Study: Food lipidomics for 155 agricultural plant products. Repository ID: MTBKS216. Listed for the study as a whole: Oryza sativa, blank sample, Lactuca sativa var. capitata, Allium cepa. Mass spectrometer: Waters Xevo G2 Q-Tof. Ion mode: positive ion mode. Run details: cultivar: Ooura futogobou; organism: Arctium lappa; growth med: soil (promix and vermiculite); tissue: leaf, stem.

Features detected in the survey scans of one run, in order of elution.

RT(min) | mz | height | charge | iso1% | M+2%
0.06 | 211.140 | 2.9e2 | - | - | -
0.07 | 146.979 | 5.1e2 | - | - | -
0.07 | 188.961 | 6.3e2 | - | - | -
0.07 | 171.152 | 4.9e2 | - | - | -
0.08 | 155.978 | 3.4e2 | - | - | -
0.11 | 170.130 | 3.2e2 | - | - | -
0.12 | 129.060 | 3.9e2 | - | - | -
0.12 | 149.933 | 7.0e2 | - | - | -
0.13 | 155.973 | 3.7e2 | - | - | -
0.13 | 182.986 | 3.3e2 | - | - | -
0.14 | 190.963 | 6.0e2 | - | - | -
0.15 | 171.146 | 3.0e2 | - | - | -
0.16 | 129.104 | 3.6e2 | - | - | -
0.18 | 144.984 | 1.2e3 | - | - | -
0.18 | 149.029 | 6.4e2 | - | - | -
0.18 | 207.169 | 3.4e2 | - | - | -
0.19 | 111.095 | 4.2e2 | - | - | -
0.19 | 188.960 | 5.4e2 | - | - | -
0.20 | 170.132 | 4.1e2 | - | - | -
0.20 | 207.162 | 3.6e2 | - | - | -
0.20 | 146.986 | 2.9e2 | - | - | -
0.21 | 190.960 | 6.6e2 | - | - | -
0.21 | 147.933 | 5.4e2 | - | - | -
0.22 | 146.983 | 6.2e2 | - | - | -
0.23 | 381.074 | 5.1e2 | - | - | -
0.25 | 118.089 | 1.2e3 | - | - | -
0.25 | 130.161 | 2.9e2 | - | - | -
0.25 | 184.084 | 1.2e3 | - | - | -
0.25 | 136.065 | 9.7e2 | - | - | -
0.25 | 419.115 | 8.2e2 | - | - | -
0.25 | 553.249 | 7.5e2 | - | - | -
0.25 | 243.101 | 3.4e2 | - | - | -
0.26 | 104.109 | 1.3e3 | - | - | -
0.26 | 207.139 | 9.6e2 | - | - | -
0.26 | 116.072 | 5.9e2 | - | - | -
0.28 | 245.123 | 6.4e2 | - | - | -
0.28 | 263.125 | 4.9e2 | - | - | -
0.31 | 175.113 | 1.4e3 | - | - | -
0.31 | 103.055 | 1.3e3 | - | - | -
0.31 | 390.190 | 6.0e2 | - | - | -
